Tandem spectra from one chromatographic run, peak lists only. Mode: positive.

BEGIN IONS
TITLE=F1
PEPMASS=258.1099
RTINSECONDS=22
86.1050 32
93.9441 268
98.9838 65
104.1066 375
114.8908 28
125.0006 143
134.9997 56
140.0726 119
144.1014 42
156.9300 33
166.0597 56
176.0075 452
176.0447 75
176.0647 391
181.0841 270
184.0704 71
220.0089 39
223.0939 26
223.1015 98
240.1518 41
241.2171 54
258.1131 999
END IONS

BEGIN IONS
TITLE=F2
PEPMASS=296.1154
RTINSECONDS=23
86.0962 45
104.1061 203
114.8926 90
149.0226 999
184.0916 130
205.0852 195
236.9898 289
279.1529 213
END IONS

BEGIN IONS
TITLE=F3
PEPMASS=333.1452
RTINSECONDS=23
136.9397 999
168.9468 172
234.9158 867
251.1349 58
301.1204 63
333.1451 133
END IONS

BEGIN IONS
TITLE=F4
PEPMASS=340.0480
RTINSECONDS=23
112.8974 129
114.8931 153
166.9463 65
176.0089 999
176.0620 388
181.9618 41
183.0062 109
191.9849 84
208.0219 44
242.0021 94
242.0784 482
257.9503 214
257.9959 235
258.0191 73
281.7156 51
340.0460 64
END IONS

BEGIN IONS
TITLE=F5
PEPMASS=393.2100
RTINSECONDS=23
112.8943 198
114.8921 530
136.9396 124
292.8746 165
294.8731 999
294.9273 111
310.8418 44
END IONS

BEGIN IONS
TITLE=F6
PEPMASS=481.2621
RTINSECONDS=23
136.9396 999
202.9679 67
218.9431 785
234.9166 224
284.9731 76
300.9467 755
316.9207 839
382.9479 200
398.9213 172
481.2571 109
END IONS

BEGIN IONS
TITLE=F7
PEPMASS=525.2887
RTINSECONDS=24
112.8967 341
114.8930 671
136.9396 212
218.9447 108
260.9202 114
262.9245 384
263.0408 125
270.8233 128
276.8999 128
278.9023 999
284.9713 283
292.8789 120
294.8806 117
300.9513 216
345.0079 106
360.8966 118
360.9593 307
426.9315 176
426.9540 97
442.8917 141
442.9153 414
525.2877 788
END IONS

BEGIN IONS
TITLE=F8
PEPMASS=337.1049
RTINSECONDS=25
136.9400 115
138.9386 387
140.9375 115
236.9157 309
238.9143 265
337.1062 999
END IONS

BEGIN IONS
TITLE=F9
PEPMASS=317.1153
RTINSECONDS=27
136.9398 999
218.9435 491
234.9172 245
317.1136 147
END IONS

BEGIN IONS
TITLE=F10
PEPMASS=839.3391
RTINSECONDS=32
425.1369 506
453.1679 999
839.3410 144
END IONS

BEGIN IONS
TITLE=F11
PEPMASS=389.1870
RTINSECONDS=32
105.0699 261
106.0743 143
107.0801 33
121.0648 36
122.0701 33
147.0717 15
201.0463 28
225.0526 17
278.0030 16
291.0794 36
291.1016 18
291.1357 21
307.0125 17
329.0786 32
331.0433 72
331.0616 16
336.2689 17
344.9890 38
371.1920 21
371.2638 37
372.3095 24
389.1851 999
END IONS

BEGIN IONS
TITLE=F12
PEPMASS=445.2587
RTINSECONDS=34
59.0629 999
157.1009 41
194.1182 110
224.1046 52
253.1956 207
271.2055 417
384.9815 53
427.3201 54
END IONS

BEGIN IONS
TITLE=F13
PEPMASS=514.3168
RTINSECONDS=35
83.0866 9
98.9784 6
100.1135 127
119.0866 53
124.9898 10
135.0795 11
185.0085 7
186.0137 8
219.1688 9
259.0633 7
281.1404 6
380.1245 6
415.2117 121
438.2062 11
453.1481 21
454.1679 96
512.6827 13
514.3146 999
END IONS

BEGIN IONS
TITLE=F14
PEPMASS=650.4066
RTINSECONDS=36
119.0860 34
219.1737 546
415.2105 123
454.1720 29
650.4015 999
END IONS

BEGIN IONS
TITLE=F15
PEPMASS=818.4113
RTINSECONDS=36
119.0855 94
281.1376 49
387.1798 288
404.2058 203
415.2110 999
432.2379 586
818.4078 432
END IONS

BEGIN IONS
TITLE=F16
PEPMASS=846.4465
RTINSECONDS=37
119.0864 134
135.0810 49
281.1389 115
415.2109 999
432.2375 561
846.4399 217
END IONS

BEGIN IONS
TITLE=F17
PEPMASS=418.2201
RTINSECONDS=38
119.0847 487
120.0886 378
121.0931 135
122.0975 25
135.0821 59
136.0828 38
383.2194 40
401.2043 61
418.2199 999
END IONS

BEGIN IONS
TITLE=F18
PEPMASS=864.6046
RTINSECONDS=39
119.0845 94
120.0894 88
297.1342 217
298.1397 188
415.2134 999
415.2398 122
416.2199 817
417.2177 540
431.2079 231
432.2365 621
433.2356 339
433.2565 185
434.2323 137
437.1819 72
449.1912 200
449.2410 91
450.1776 91
450.2317 179
450.2760 164
453.1742 581
454.1855 259
804.3060 73
END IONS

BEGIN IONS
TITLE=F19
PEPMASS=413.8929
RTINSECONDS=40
119.0838 999
120.0959 82
135.0822 671
354.0286 283
END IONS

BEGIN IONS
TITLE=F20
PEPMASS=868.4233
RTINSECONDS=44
453.1676 999
454.1721 965
END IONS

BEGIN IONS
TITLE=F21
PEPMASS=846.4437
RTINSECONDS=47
119.0864 90
281.1394 71
415.2121 999
432.2388 281
846.4428 154
END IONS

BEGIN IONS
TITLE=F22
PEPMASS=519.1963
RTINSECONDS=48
416.2124 61
437.1942 999
459.1746 205
519.1957 244
END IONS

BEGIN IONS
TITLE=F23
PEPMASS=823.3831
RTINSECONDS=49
409.1751 204
437.1930 999
823.3798 496
END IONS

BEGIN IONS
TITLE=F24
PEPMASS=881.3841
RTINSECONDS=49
453.1670 199
467.1827 999
881.3853 323
END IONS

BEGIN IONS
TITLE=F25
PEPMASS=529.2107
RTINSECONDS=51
114.8938 47
334.1192 23
409.1705 165
416.2073 28
441.1748 25
453.1783 45
469.1448 46
473.1433 524
529.2058 999
END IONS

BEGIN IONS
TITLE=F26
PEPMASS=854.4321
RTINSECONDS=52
437.1927 474
438.1959 971
439.1990 999
440.2027 481
END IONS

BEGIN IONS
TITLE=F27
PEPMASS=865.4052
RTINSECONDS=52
437.1918 275
451.1529 265
451.2083 999
453.1652 432
865.4046 577
END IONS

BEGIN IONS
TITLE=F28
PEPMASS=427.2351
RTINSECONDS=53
59.0629 184
119.0853 67
133.0704 9
284.1771 33
345.1545 19
391.3155 36
409.2754 16
410.3063 16
410.3238 26
427.2367 999
END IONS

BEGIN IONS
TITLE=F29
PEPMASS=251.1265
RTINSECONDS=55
105.0708 133
133.0662 999
149.0210 95
END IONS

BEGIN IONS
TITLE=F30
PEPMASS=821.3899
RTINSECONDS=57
407.1829 782
423.1585 42
437.1931 999
453.1677 199
479.2427 81
821.3882 619
END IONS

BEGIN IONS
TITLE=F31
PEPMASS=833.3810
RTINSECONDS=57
419.1842 999
435.1586 158
437.1935 514
833.3866 517
END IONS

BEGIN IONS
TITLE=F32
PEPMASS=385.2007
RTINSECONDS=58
105.0673 62
119.0517 72
119.0827 72
133.0641 999
235.1367 68
251.1276 500
273.1931 73
324.9807 60
332.2816 40
339.1825 61
385.1986 485
END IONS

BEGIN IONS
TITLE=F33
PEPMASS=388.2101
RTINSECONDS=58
105.0739 44
111.0484 15
129.0553 35
139.0750 23
163.0772 89
175.0149 98
175.0287 13
214.9568 14
221.1582 93
253.2114 15
259.1855 23
315.1296 105
315.1471 122
328.0628 17
328.0973 26
343.1496 53
371.1957 297
371.2176 123
371.2485 23
371.3055 106
371.3234 109
388.2151 999
END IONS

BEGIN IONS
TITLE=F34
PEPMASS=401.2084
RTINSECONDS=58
59.0634 414
88.1111 75
89.1113 26
119.0866 42
133.0669 45
134.0652 34
158.1030 17
159.1269 17
160.1255 17
187.1198 19
234.1240 73
256.9624 29
341.0974 110
341.1883 17
345.1345 71
352.2337 17
356.1676 35
384.1890 36
401.2118 999
END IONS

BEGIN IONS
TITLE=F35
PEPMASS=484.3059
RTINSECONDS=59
88.1132 352
177.1117 15
305.2131 15
327.2058 24
371.3372 16
385.3443 14
389.3381 23
403.3570 137
413.3394 126
421.3641 31
431.3550 200
449.3635 154
467.3701 212
484.3083 999
END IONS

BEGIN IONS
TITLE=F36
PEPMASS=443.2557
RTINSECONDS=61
59.0627 185
119.0841 69
120.0888 18
133.0675 9
135.0820 15
147.1172 21
263.1263 84
264.1315 102
301.1407 16
328.2848 7
338.9901 20
361.1576 10
361.1924 11
383.0485 9
383.2139 10
383.2299 13
389.3324 13
389.3482 23
398.2053 148
408.3177 8
443.2566 999
END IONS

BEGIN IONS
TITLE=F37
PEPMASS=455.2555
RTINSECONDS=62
59.0632 262
453.7286 20
455.2555 999
END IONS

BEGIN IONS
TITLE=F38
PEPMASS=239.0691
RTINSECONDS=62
105.0336 334
119.0876 237
163.0774 999
END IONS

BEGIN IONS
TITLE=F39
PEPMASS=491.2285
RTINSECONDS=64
59.0624 127
104.1073 53
105.1077 16
120.0982 23
286.2495 70
333.1848 38
343.2191 38
349.1764 29
414.1968 21
431.2166 86
431.2444 86
432.2260 299
435.1750 22
455.3438 33
473.3408 39
473.3779 90
491.2354 999
END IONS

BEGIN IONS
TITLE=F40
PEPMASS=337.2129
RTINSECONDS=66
59.0629 309
105.0688 13
119.0900 14
133.0672 76
159.1178 23
187.1119 42
216.9461 28
277.1723 14
279.0880 30
319.2653 33
337.2138 999
END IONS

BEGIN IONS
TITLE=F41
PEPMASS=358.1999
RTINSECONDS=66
59.0637 43
91.0560 71
149.0215 97
173.1346 52
193.1245 26
205.0861 79
239.0690 21
256.9636 197
281.2152 40
297.9836 32
305.2449 21
309.2078 52
309.2490 56
313.1458 320
323.2736 22
341.0950 420
341.1936 55
341.2234 52
341.2456 35
341.2580 22
341.2750 37
358.2018 999
END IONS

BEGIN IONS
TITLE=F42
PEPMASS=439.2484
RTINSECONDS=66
105.0697 34
111.0472 91
119.0874 756
133.0691 109
261.1166 482
337.2256 45
338.2117 60
385.3139 32
420.9579 34
439.2497 999
END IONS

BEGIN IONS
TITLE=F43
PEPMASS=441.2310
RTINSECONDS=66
59.0622 35
119.0858 357
133.0679 15
284.1891 78
377.3460 26
380.9407 26
405.3501 126
423.3271 54
424.3458 231
441.2352 999
END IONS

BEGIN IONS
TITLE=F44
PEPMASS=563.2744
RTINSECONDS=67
59.0629 133
96.9288 23
503.3078 35
563.2755 999
END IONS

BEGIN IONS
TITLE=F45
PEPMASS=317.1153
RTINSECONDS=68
69.0737 17
95.0865 22
156.1417 16
175.1500 19
214.9480 15
246.2291 57
254.2608 23
256.9650 74
264.2337 31
264.2465 47
281.2482 67
282.2520 352
298.9613 14
299.1584 22
299.2633 29
300.2584 187
317.1150 999
END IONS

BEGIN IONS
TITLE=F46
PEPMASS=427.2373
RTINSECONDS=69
59.0633 109
89.1166 5
119.0832 73
133.0657 13
161.1241 10
344.9742 21
385.1896 7
395.1745 30
410.3062 23
427.2371 999
END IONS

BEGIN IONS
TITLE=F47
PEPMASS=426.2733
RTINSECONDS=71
59.0647 208
88.1108 451
88.1221 85
119.0839 458
133.0662 999
134.0639 556
141.0959 285
183.1145 163
259.1311 580
291.1736 768
292.1697 821
409.1793 243
409.1978 364
409.3078 243
END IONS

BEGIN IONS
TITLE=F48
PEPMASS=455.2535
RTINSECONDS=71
59.0628 361
119.0836 41
401.3451 66
419.3523 31
455.2541 999
END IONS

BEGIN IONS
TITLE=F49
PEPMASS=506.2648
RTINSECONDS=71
59.0658 26
104.1087 107
184.0706 157
184.0851 31
373.3242 15
444.0257 32
446.2546 48
447.1912 210
457.2759 98
471.3630 133
489.2394 17
489.2566 51
489.3581 68
506.2606 999
END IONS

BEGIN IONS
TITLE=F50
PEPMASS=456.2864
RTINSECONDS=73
59.0628 81
60.0657 10
88.1139 18
98.1002 22
119.0859 25
135.1146 9
145.0989 6
156.1367 153
263.1357 6
279.2323 9
331.2567 7
337.2134 9
375.3316 7
396.2221 10
397.2095 8
398.2384 8
402.3350 8
403.3128 12
421.2932 10
421.3164 10
439.2388 19
456.2857 999
END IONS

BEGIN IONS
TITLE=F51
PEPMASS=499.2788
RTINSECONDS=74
59.0637 106
102.1269 34
103.0883 12
119.0874 25
151.0779 14
327.2130 31
373.9643 44
373.9807 11
436.9227 48
463.3560 86
482.3681 87
499.2769 999
END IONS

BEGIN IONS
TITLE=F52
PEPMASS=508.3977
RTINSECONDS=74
59.0637 53
184.0713 110
197.1353 69
201.1697 46
221.1612 48
223.1693 102
249.1841 51
261.1831 53
323.2512 132
357.2809 46
377.2651 225
403.3676 65
413.3289 74
437.3339 128
437.3557 170
448.1696 69
455.3570 162
463.2262 53
473.3607 999
491.3672 770
491.4060 126
508.3986 512
END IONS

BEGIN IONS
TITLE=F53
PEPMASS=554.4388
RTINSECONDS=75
211.2023 112
279.2272 158
389.3438 51
391.2807 50
391.3616 77
405.2946 117
413.2674 530
465.3754 198
483.3788 92
483.3959 43
494.2991 43
495.3257 43
496.3291 43
496.3410 72
501.3986 366
507.2548 44
519.4014 999
537.3547 60
537.4165 887
542.3232 83
554.4333 855
END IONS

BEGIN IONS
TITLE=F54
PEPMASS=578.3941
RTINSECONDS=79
184.0724 107
502.3312 58
520.3396 999
578.3936 165
END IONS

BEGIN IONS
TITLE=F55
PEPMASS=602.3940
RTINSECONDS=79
184.0720 94
526.3239 47
544.3397 999
602.3904 159
END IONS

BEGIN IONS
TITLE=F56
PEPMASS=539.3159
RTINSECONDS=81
104.1083 71
261.1047 20
282.0624 12
319.1948 30
337.2679 53
379.2909 14
439.1926 15
455.1847 60
455.2137 17
467.3825 46
486.3940 31
499.2236 16
502.3351 137
503.3906 26
503.4208 40
504.4006 20
504.4238 20
509.7665 16
509.7814 24
520.3383 20
521.4167 54
539.3131 999
END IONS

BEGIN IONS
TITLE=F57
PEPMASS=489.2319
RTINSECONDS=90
59.0625 108
81.0362 9
105.0688 116
119.0469 32
119.0862 51
121.0627 29
135.0799 28
136.0787 23
184.0707 13
249.1109 77
273.1842 24
369.1682 42
392.3526 29
416.2066 10
416.2288 126
429.1420 20
429.2283 30
445.1935 31
471.3469 47
472.2502 21
472.2894 79
489.2295 999
END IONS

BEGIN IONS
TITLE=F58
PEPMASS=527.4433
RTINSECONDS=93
59.0633 189
104.1078 69
113.0974 33
162.9433 24
184.0676 81
184.0780 25
240.1005 19
424.2471 51
455.1897 39
468.2638 13
488.7804 27
495.3441 14
509.3195 14
510.2962 28
510.3228 63
519.3430 56
525.7683 42
527.4434 999
END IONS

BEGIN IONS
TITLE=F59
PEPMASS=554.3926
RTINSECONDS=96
184.0728 131
478.3283 65
496.3406 999
554.3946 152
END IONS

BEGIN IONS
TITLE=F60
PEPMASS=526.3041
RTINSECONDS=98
89.0625 24
104.1056 152
162.9479 13
184.0690 14
203.0044 66
385.2772 91
398.1967 41
459.2472 143
475.2123 122
475.2334 67
483.2392 23
509.4202 46
518.3067 178
518.3332 313
526.3020 999
END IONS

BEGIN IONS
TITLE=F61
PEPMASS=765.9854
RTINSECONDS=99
459.2494 197
518.3206 999
765.9888 237
END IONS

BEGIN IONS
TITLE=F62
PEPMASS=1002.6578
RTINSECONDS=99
496.3403 65
518.3227 41
991.6726 285
992.6776 15
1002.6580 999
END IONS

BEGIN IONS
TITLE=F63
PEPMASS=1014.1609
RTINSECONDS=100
459.2497 253
518.3226 999
519.3244 261
1014.1542 843
END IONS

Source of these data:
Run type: pooled QC
Project: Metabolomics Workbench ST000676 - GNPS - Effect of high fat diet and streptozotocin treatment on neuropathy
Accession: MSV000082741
